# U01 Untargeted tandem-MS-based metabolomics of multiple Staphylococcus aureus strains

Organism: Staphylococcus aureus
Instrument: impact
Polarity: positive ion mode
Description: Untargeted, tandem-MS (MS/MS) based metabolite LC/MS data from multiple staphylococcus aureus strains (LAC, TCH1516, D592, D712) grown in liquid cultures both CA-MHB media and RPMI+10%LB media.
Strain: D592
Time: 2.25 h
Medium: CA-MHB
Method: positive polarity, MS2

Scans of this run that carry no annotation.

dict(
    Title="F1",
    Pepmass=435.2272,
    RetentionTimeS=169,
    mz=[110.070,169.132,187.105,217.117,221.103,233.133,235.119,285.101,298.176,310.142],
    RelativeIntensity=[79,93,65,94,57,100,63,69,69,50]
)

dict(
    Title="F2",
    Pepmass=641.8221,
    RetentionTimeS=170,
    mz=[217.118,235.118,266.124,269.106,314.171,315.173,363.178,380.172,397.165,573.314],
    RelativeIntensity=[61,20,11,27,100,16,20,17,23,9]
)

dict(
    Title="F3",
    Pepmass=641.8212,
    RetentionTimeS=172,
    mz=[197.130,217.118,218.121,235.118,269.106,314.169,315.174,363.176,380.168,397.165],
    RelativeIntensity=[13,66,15,16,32,100,17,21,16,19]
)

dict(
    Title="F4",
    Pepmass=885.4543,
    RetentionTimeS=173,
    mz=[215.138,216.141,268.165,272.160,273.163,339.238,367.233,385.242,386.245],
    RelativeIntensity=[100,11,4,23,3,4,3,83,17]
)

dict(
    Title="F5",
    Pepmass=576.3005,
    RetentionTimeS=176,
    mz=[110.070,155.092,217.119,235.118,266.126,314.172,315.169,331.161,363.180,428.215],
    RelativeIntensity=[21,18,87,35,39,100,17,21,39,30]
)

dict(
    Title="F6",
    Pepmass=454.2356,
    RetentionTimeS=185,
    mz=[110.070,155.091,183.112,226.117,229.116,266.124,305.135,323.145,408.234,436.229],
    RelativeIntensity=[58,36,31,25,26,76,34,71,44,100]
)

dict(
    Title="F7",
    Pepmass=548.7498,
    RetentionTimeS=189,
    mz=[101.069,195.076,226.082,229.155,230.158,240.099,241.082,243.108,369.141,483.184],
    RelativeIntensity=[13,15,14,100,14,16,30,14,24,16]
)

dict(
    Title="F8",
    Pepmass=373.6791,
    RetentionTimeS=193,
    mz=[129.099,130.085,147.111,167.079,178.048,195.075,217.132,244.164,245.168,264.132],
    RelativeIntensity=[17,21,35,72,24,100,41,95,18,28]
)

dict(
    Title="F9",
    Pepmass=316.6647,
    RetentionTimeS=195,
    mz=[84.077,127.085,129.100,130.064,146.059,159.090,188.070,205.096,302.150,303.154],
    RelativeIntensity=[17,43,65,28,26,29,88,29,100,18]
)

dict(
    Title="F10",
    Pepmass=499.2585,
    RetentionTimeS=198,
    mz=[110.070,191.081,217.118,266.123,314.171,346.150,363.176,446.212,474.208,475.209],
    RelativeIntensity=[21,21,85,18,44,47,51,28,100,25]
)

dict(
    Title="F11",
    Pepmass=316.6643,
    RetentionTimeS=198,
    mz=[110.071,129.101,144.077,146.055,159.087,170.061,186.124,188.072,205.100,302.150],
    RelativeIntensity=[10,20,17,30,13,15,11,100,19,18]
)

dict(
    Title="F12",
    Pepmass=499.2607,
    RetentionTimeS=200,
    mz=[110.071,191.079,217.115,314.168,346.151,363.176,387.201,446.211,474.207,475.208],
    RelativeIntensity=[35,24,90,44,58,53,21,25,100,30]
)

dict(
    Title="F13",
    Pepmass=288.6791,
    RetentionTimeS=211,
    mz=[95.059,110.069,111.072,116.069,178.133,179.137,206.130,223.155,224.157,251.151],
    RelativeIntensity=[5,100,7,19,57,8,6,46,6,16]
)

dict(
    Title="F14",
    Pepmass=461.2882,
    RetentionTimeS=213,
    mz=[86.094,110.070,120.079,178.134,183.147,211.142,217.138,223.154,229.156,251.150],
    RelativeIntensity=[29,88,40,45,74,39,32,100,68,52]
)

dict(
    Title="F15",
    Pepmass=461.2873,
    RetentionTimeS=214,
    mz=[110.070,157.097,178.136,183.149,205.100,211.144,223.155,229.155,230.159,251.150],
    RelativeIntensity=[24,19,8,28,17,12,34,100,17,21]
)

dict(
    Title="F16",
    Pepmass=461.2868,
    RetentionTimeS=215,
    mz=[110.068,157.095,178.132,183.148,205.099,211.142,223.154,229.154,230.157,251.150],
    RelativeIntensity=[27,29,15,15,15,5,41,100,16,25]
)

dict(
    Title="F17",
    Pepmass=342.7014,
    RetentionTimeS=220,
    mz=[86.094,102.054,183.148,197.127,213.086,215.138,216.141,230.113,243.133,244.137],
    RelativeIntensity=[18,8,5,7,25,100,13,13,74,8]
)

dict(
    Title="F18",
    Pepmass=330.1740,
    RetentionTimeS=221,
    mz=[116.069,120.079,130.049,141.101,143.117,169.096,171.112,217.133,227.102,245.113],
    RelativeIntensity=[16,57,19,31,39,22,40,100,15,73]
)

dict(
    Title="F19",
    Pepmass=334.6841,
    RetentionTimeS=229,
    mz=[125.069,141.101,156.101,167.081,184.107,195.076,201.123,212.103,229.154,309.145],
    RelativeIntensity=[19,20,40,49,24,19,100,40,42,19]
)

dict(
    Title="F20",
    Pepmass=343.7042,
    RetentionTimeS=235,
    mz=[112.086,127.085,155.080,169.107,186.134,197.102,214.129,217.132,229.154,311.182],
    RelativeIntensity=[33,20,33,85,38,58,100,23,35,22]
)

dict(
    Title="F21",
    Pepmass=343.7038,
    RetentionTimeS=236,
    mz=[112.085,127.085,155.081,169.107,186.133,197.103,214.130,217.134,229.154,311.184],
    RelativeIntensity=[39,22,28,79,38,40,100,19,31,19]
)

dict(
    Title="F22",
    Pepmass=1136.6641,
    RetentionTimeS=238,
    mz=[339.204,468.246,581.331,680.398,681.403,808.492,907.560,908.560,909.507,1136.664],
    RelativeIntensity=[4,5,6,8,3,5,19,11,3,100]
)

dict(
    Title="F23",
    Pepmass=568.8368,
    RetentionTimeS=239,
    mz=[129.100,133.059,198.123,213.086,226.118,230.113,231.116,339.202,468.244,469.246],
    RelativeIntensity=[6,7,8,19,43,100,11,22,35,9]
)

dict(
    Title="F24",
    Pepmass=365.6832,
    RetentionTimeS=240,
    mz=[120.079,129.101,130.085,147.111,167.080,168.084,217.132,226.154,244.165,245.168],
    RelativeIntensity=[13,12,16,36,100,10,40,13,89,12]
)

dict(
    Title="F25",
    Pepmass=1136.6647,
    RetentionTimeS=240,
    mz=[468.244,581.327,680.395,730.355,731.352,808.495,907.560,908.559,909.508,1136.666],
    RelativeIntensity=[6,10,9,13,6,6,25,12,5,100]
)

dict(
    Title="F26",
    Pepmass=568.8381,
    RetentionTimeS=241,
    mz=[129.101,198.123,213.086,226.118,230.113,231.116,243.135,339.202,468.243,469.248],
    RelativeIntensity=[8,10,20,43,100,10,6,21,33,8]
)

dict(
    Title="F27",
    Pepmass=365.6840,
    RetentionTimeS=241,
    mz=[120.079,122.058,129.099,130.084,147.112,167.080,217.132,226.155,244.165,245.168],
    RelativeIntensity=[19,12,15,26,37,100,39,12,73,12]
)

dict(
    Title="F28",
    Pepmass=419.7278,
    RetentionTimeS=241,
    mz=[155.081,183.149,213.087,217.133,230.114,240.170,245.128,252.134,337.223,399.202],
    RelativeIntensity=[100,68,36,67,90,24,38,34,48,26]
)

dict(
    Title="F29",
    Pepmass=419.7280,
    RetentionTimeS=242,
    mz=[155.080,183.148,213.087,217.133,230.113,240.170,245.128,252.134,337.224,399.202],
    RelativeIntensity=[100,65,33,72,91,25,39,34,43,24]
)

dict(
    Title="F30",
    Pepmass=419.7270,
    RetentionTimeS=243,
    mz=[155.080,183.148,213.087,217.134,230.113,240.170,245.128,252.135,337.223,399.202],
    RelativeIntensity=[100,63,30,60,80,22,38,27,38,20]
)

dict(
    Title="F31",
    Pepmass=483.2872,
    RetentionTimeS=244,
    mz=[183.150,211.145,215.140,216.143,230.114,294.186,308.197,312.193,391.238,409.245],
    RelativeIntensity=[27,33,100,8,11,12,19,9,14,12]
)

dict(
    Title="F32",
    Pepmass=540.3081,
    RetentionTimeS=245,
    mz=[155.118,183.113,200.139,211.144,215.139,216.142,308.197,391.235,409.245,537.304],
    RelativeIntensity=[16,14,72,12,100,11,16,10,15,12]
)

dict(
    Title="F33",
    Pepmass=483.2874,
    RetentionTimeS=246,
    mz=[183.147,195.112,211.144,215.139,216.143,294.183,308.198,312.191,391.236,409.246],
    RelativeIntensity=[32,10,30,100,15,10,17,9,9,11]
)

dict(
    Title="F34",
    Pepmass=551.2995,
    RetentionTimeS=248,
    mz=[141.100,155.117,183.112,200.138,215.138,228.133,229.154,326.207,327.209,437.736],
    RelativeIntensity=[6,9,8,50,19,10,79,100,13,7]
)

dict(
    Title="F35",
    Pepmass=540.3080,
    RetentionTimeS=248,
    mz=[155.117,183.112,183.147,200.138,211.143,215.138,216.141,308.196,409.242,537.302],
    RelativeIntensity=[21,16,14,80,14,100,13,18,16,13]
)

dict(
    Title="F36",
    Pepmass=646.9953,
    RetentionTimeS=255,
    mz=[120.079,195.111,226.117,235.117,266.123,278.147,331.160,363.176,419.720,428.212],
    RelativeIntensity=[37,28,43,26,40,32,56,35,34,100]
)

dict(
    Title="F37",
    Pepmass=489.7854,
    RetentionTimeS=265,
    mz=[173.127,198.123,226.118,229.154,230.158,326.207,340.161,341.164,425.248,453.243],
    RelativeIntensity=[49,14,71,100,14,51,76,15,18,27]
)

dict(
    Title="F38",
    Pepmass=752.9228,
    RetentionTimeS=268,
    mz=[215.139,216.142,226.119,316.188,340.163,425.252,453.247,635.353,638.352,653.364],
    RelativeIntensity=[100,11,24,13,43,12,33,13,24,30]
)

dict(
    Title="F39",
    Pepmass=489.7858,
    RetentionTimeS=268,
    mz=[173.128,198.124,226.118,229.155,230.159,326.208,340.162,341.166,425.252,453.246],
    RelativeIntensity=[56,23,70,100,11,56,69,14,12,26]
)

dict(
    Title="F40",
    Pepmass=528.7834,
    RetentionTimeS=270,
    mz=[132.100,141.101,155.081,169.096,186.123,219.134,284.124,285.127,369.214,397.207],
    RelativeIntensity=[14,16,32,13,63,24,100,14,25,39]
)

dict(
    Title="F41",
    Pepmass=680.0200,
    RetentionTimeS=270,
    mz=[120.080,205.118,226.119,266.124,323.171,363.177,419.720,527.282,617.327,628.291],
    RelativeIntensity=[41,62,59,53,60,35,42,100,34,35]
)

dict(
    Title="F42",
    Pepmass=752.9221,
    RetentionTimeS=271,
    mz=[215.138,216.142,226.119,316.187,340.161,425.250,453.245,635.348,638.348,653.359],
    RelativeIntensity=[100,11,25,13,43,13,32,11,22,24]
)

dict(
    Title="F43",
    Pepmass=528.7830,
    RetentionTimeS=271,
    mz=[127.085,132.100,141.101,155.080,186.123,219.134,229.154,284.123,369.211,397.207],
    RelativeIntensity=[17,18,14,42,57,22,39,100,19,34]
)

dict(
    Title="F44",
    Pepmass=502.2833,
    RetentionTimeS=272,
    mz=[155.082,173.128,183.148,211.144,213.087,215.140,226.119,230.114,340.162,453.248],
    RelativeIntensity=[35,77,54,30,28,100,78,72,85,35]
)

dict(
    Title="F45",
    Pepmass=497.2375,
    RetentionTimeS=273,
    mz=[116.068,120.078,136.074,185.054,230.076,233.128,243.107,247.102,261.122,358.135],
    RelativeIntensity=[100,21,65,31,57,50,23,37,18,57]
)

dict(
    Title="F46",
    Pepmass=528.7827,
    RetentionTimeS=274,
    mz=[127.085,141.101,155.080,186.122,219.134,229.155,256.127,284.124,369.217,397.208],
    RelativeIntensity=[23,19,62,64,25,64,24,100,27,32]
)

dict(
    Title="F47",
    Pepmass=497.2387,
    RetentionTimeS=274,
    mz=[101.069,116.068,120.080,136.074,185.054,230.078,233.129,247.104,358.137,359.122],
    RelativeIntensity=[15,100,24,58,31,46,37,27,37,16]
)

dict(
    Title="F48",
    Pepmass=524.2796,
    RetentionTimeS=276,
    mz=[171.148,199.144,217.133,245.114,342.180,376.683,425.209,425.711,455.264,508.240],
    RelativeIntensity=[52,17,24,100,33,25,58,25,34,16]
)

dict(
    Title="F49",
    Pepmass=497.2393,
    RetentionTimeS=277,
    mz=[116.069,136.074,185.055,230.076,233.126,243.149,247.105,261.122,358.136,359.122],
    RelativeIntensity=[100,78,21,42,45,21,24,22,40,28]
)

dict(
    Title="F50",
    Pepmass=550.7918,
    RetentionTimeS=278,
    mz=[136.074,155.080,183.148,213.086,217.133,230.113,235.143,252.134,337.222,365.217],
    RelativeIntensity=[28,27,27,22,22,100,21,16,44,25]
)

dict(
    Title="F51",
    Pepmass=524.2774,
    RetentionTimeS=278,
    mz=[120.078,171.149,217.133,245.115,342.182,376.683,425.210,425.709,455.264,508.239],
    RelativeIntensity=[19,51,26,100,27,24,55,24,28,18]
)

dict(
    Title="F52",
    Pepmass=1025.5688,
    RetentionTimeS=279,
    mz=[455.264,583.322,584.325,653.400,781.458,782.460,827.426,828.429,829.432,1025.562],
    RelativeIntensity=[10,33,10,9,43,18,100,42,10,70]
)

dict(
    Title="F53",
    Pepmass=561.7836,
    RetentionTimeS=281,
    mz=[136.074,155.080,183.149,213.087,217.134,230.114,235.145,245.129,337.224,365.219],
    RelativeIntensity=[75,25,28,19,48,100,37,21,41,22]
)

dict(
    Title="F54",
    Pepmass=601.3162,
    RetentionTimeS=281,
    mz=[136.075,183.149,212.106,217.134,235.146,252.138,331.167,332.150,337.229,365.223],
    RelativeIntensity=[57,58,44,50,48,41,73,41,100,51]
)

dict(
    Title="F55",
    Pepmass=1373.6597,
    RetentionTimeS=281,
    mz=[212.103,229.155,440.250,441.253,821.332,916.405,934.417,935.418,936.424,1373.665],
    RelativeIntensity=[11,21,50,11,10,12,58,27,9,100]
)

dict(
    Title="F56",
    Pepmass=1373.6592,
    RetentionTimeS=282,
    mz=[212.103,229.156,440.253,441.256,534.224,821.337,916.410,934.420,935.424,1373.666],
    RelativeIntensity=[9,20,52,11,9,9,11,56,27,100]
)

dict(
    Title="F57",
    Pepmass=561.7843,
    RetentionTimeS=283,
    mz=[136.074,155.081,183.149,213.087,217.133,230.113,235.144,245.128,337.223,365.218],
    RelativeIntensity=[71,22,26,21,38,100,41,20,41,25]
)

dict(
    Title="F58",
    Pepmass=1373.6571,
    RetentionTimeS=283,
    mz=[212.102,229.154,440.250,441.253,534.218,821.330,916.401,934.413,935.418,1373.654],
    RelativeIntensity=[14,31,74,17,12,13,15,76,37,100]
)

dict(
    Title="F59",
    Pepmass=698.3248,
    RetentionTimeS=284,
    mz=[167.080,183.148,211.144,212.102,217.083,229.155,230.157,244.133,245.117,534.219],
    RelativeIntensity=[12,16,12,16,32,100,16,10,12,12]
)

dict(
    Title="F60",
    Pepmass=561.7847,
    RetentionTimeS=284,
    mz=[136.074,155.082,183.148,217.133,230.112,235.144,245.128,263.138,337.223,365.217],
    RelativeIntensity=[74,33,30,39,100,35,24,21,43,25]
)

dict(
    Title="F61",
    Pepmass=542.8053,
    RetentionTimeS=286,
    mz=[169.134,197.127,199.105,212.102,230.112,244.127,254.093,263.139,296.194,360.193],
    RelativeIntensity=[28,43,21,28,29,30,19,100,22,68]
)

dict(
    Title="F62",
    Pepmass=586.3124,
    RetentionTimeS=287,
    mz=[136.073,155.080,183.147,212.102,217.134,229.153,284.123,301.151,337.225,365.216],
    RelativeIntensity=[81,71,72,56,53,44,62,86,100,49]
)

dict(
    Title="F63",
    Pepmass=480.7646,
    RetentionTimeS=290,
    mz=[136.075,155.083,169.133,183.149,217.133,226.118,235.144,245.127,325.187,399.203],
    RelativeIntensity=[88,51,47,91,85,100,55,61,62,45]
)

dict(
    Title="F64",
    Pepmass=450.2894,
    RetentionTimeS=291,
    mz=[110.070,116.069,178.133,183.146,211.144,223.156,229.154,251.152,348.205,392.236],
    RelativeIntensity=[100,63,36,47,39,67,28,46,68,50]
)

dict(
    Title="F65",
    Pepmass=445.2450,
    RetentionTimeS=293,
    mz=[127.086,136.074,155.080,217.133,229.155,235.143,245.128,286.176,383.228,399.205],
    RelativeIntensity=[13,100,32,64,87,36,35,27,26,19]
)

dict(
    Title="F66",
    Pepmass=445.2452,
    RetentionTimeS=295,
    mz=[127.085,136.074,155.080,217.133,229.154,235.144,245.128,286.175,383.228,399.202],
    RelativeIntensity=[17,100,35,61,75,33,35,23,23,17]
)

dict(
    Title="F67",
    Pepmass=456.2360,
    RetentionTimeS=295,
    mz=[120.080,136.074,137.077,217.132,229.154,235.143,245.128,292.128,405.213,439.196],
    RelativeIntensity=[8,100,8,16,21,17,12,10,12,12]
)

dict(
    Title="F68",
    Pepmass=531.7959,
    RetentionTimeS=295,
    mz=[155.080,183.111,187.107,211.145,215.138,229.152,244.128,284.124,391.234,397.208],
    RelativeIntensity=[25,25,30,19,100,26,35,38,16,17]
)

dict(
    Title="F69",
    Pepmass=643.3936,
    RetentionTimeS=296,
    mz=[147.075,217.132,226.119,229.154,244.130,245.130,325.186,351.203,438.270,634.391],
    RelativeIntensity=[17,15,29,28,100,14,27,14,14,12]
)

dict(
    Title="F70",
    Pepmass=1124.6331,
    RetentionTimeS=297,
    mz=[455.264,472.240,583.323,584.326,781.459,782.462,926.496,927.499,928.502,1124.633],
    RelativeIntensity=[9,10,36,12,58,26,100,56,16,72]
)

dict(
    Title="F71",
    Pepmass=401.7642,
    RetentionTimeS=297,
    mz=[110.070,166.060,178.132,211.145,223.156,229.155,234.119,251.152,364.236,376.198],
    RelativeIntensity=[40,40,20,20,45,30,17,100,31,23]
)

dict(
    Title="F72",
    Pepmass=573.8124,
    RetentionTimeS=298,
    mz=[171.148,199.107,217.133,227.103,245.127,342.181,344.182,455.264,474.746,475.247],
    RelativeIntensity=[100,56,43,69,47,60,70,73,88,48]
)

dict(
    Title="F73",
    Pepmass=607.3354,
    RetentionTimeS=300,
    mz=[136.074,155.080,183.149,185.165,213.087,213.160,217.134,230.114,337.225,365.221],
    RelativeIntensity=[16,15,21,25,20,14,21,100,34,18]
)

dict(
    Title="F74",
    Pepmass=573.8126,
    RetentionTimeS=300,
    mz=[171.148,199.107,217.133,227.102,245.128,342.181,344.183,455.265,474.746,475.247],
    RelativeIntensity=[100,50,42,49,43,54,51,57,71,39]
)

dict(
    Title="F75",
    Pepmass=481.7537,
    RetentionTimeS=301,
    mz=[120.079,143.117,199.106,217.133,223.107,227.102,245.129,326.171,327.176,471.225],
    RelativeIntensity=[100,9,32,45,20,85,33,31,9,16]
)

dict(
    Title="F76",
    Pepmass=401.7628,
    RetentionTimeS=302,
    mz=[110.068,166.060,178.132,223.157,229.157,234.125,249.102,251.150,261.135,364.230],
    RelativeIntensity=[53,60,24,26,33,44,23,100,27,26]
)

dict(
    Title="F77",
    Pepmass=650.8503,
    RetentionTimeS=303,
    mz=[173.128,183.150,201.124,213.087,229.156,230.114,231.116,300.193,337.224,365.223],
    RelativeIntensity=[27,19,37,23,17,100,14,24,33,26]
)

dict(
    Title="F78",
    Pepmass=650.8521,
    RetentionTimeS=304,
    mz=[173.126,183.146,201.124,213.086,229.154,230.112,245.126,300.189,337.222,365.216],
    RelativeIntensity=[29,30,46,23,18,100,18,25,45,25]
)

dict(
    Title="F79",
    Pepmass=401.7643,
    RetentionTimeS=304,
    mz=[110.070,166.060,183.147,223.153,229.153,234.124,249.098,251.149,362.186,364.235],
    RelativeIntensity=[86,47,30,39,51,30,35,100,40,55]
)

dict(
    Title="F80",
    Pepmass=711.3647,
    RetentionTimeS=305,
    mz=[215.138,217.132,229.155,230.114,245.113,293.130,309.158,331.165,428.213,440.193],
    RelativeIntensity=[23,21,46,21,100,21,36,30,85,23]
)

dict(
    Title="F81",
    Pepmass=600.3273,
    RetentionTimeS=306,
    mz=[136.074,155.080,183.149,212.102,217.133,245.128,252.136,329.181,337.224,365.217],
    RelativeIntensity=[58,41,57,43,44,40,40,100,84,54]
)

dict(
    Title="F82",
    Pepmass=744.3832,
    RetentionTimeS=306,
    mz=[155.082,183.152,211.147,212.106,215.139,229.156,244.132,245.125,342.237,344.185],
    RelativeIntensity=[52,57,79,75,60,100,66,50,49,53]
)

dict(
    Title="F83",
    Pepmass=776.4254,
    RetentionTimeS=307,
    mz=[197.128,230.114,245.114,246.117,296.198,331.162,342.181,455.266,583.325,725.421],
    RelativeIntensity=[11,19,100,13,17,11,10,12,30,16]
)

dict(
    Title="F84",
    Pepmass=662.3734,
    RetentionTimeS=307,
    mz=[197.129,245.114,246.117,296.198,298.177,342.183,397.247,455.265,496.314,583.325],
    RelativeIntensity=[7,100,9,8,18,12,20,12,16,21]
)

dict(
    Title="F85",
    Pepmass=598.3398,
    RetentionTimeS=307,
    mz=[136.075,143.118,171.112,217.134,227.101,245.128,329.181,342.181,344.184,583.322],
    RelativeIntensity=[68,76,95,84,81,72,80,68,90,100]
)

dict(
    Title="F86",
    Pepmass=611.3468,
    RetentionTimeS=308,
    mz=[120.080,169.134,197.128,245.116,246.118,296.200,342.184,395.267,455.269,583.330],
    RelativeIntensity=[10,16,34,100,13,30,20,14,18,21]
)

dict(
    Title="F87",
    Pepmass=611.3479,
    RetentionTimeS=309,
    mz=[169.133,197.128,217.133,245.114,246.116,296.197,342.181,395.265,455.265,583.322],
    RelativeIntensity=[17,33,9,100,11,28,18,15,17,18]
)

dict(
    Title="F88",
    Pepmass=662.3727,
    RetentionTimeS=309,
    mz=[169.133,229.154,245.114,246.117,298.177,342.183,397.245,455.264,496.313,583.323],
    RelativeIntensity=[7,9,100,12,18,12,21,12,20,19]
)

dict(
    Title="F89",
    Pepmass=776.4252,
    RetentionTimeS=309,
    mz=[197.131,230.115,245.114,246.117,296.198,331.163,455.267,583.323,584.328,725.419],
    RelativeIntensity=[14,26,100,15,14,15,17,40,13,17]
)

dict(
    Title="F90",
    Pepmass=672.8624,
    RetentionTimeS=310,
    mz=[197.130,199.107,215.139,217.132,229.154,245.115,298.172,397.244,455.267,496.313],
    RelativeIntensity=[25,23,33,30,39,100,33,29,26,25]
)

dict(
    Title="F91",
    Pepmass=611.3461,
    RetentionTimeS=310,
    mz=[169.133,197.127,217.133,245.114,246.116,296.195,342.180,395.264,455.266,583.324],
    RelativeIntensity=[19,36,20,100,13,26,23,12,20,27]
)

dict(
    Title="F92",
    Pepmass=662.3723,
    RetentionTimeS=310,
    mz=[169.133,185.164,197.129,229.153,244.130,245.114,298.176,342.181,363.178,583.326],
    RelativeIntensity=[33,27,27,81,33,100,25,29,22,22]
)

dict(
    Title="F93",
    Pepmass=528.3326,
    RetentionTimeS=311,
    mz=[110.070,155.082,183.149,211.146,215.140,217.135,223.156,229.155,251.152,461.293],
    RelativeIntensity=[50,40,54,53,98,35,53,100,67,37]
)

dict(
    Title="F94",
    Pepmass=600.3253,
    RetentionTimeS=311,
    mz=[136.073,155.080,217.132,226.117,229.154,245.119,263.137,329.180,337.218,342.187],
    RelativeIntensity=[35,47,46,29,32,100,40,48,36,30]
)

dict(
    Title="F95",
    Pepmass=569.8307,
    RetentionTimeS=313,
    mz=[185.164,213.159,217.133,227.103,229.156,245.115,342.181,358.202,427.267,455.267],
    RelativeIntensity=[45,41,27,30,21,100,55,29,27,42]
)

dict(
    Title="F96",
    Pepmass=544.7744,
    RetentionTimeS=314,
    mz=[116.069,183.147,211.108,212.109,233.129,325.150,342.175,436.180,453.212,454.198],
    RelativeIntensity=[69,26,100,19,29,28,34,20,33,43]
)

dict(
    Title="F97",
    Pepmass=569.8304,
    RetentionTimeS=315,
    mz=[120.079,171.148,185.165,199.107,213.161,229.154,245.120,342.184,358.201,455.267],
    RelativeIntensity=[40,37,36,45,39,47,100,67,41,59]
)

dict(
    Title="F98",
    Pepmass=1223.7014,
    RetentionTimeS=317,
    mz=[472.242,583.327,584.331,752.473,880.532,881.534,926.500,927.504,928.505,1223.709],
    RelativeIntensity=[14,42,14,22,68,33,97,49,15,100]
)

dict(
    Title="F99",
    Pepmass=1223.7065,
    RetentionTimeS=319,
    mz=[455.267,472.240,583.319,584.324,752.466,880.525,881.529,926.494,927.496,1223.699],
    RelativeIntensity=[15,18,43,17,19,63,28,86,42,100]
)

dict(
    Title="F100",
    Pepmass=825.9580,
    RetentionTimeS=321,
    mz=[227.103,230.115,296.198,331.163,344.183,583.325,584.328,707.409,725.418,726.423],
    RelativeIntensity=[38,29,22,21,100,58,20,21,42,20]
)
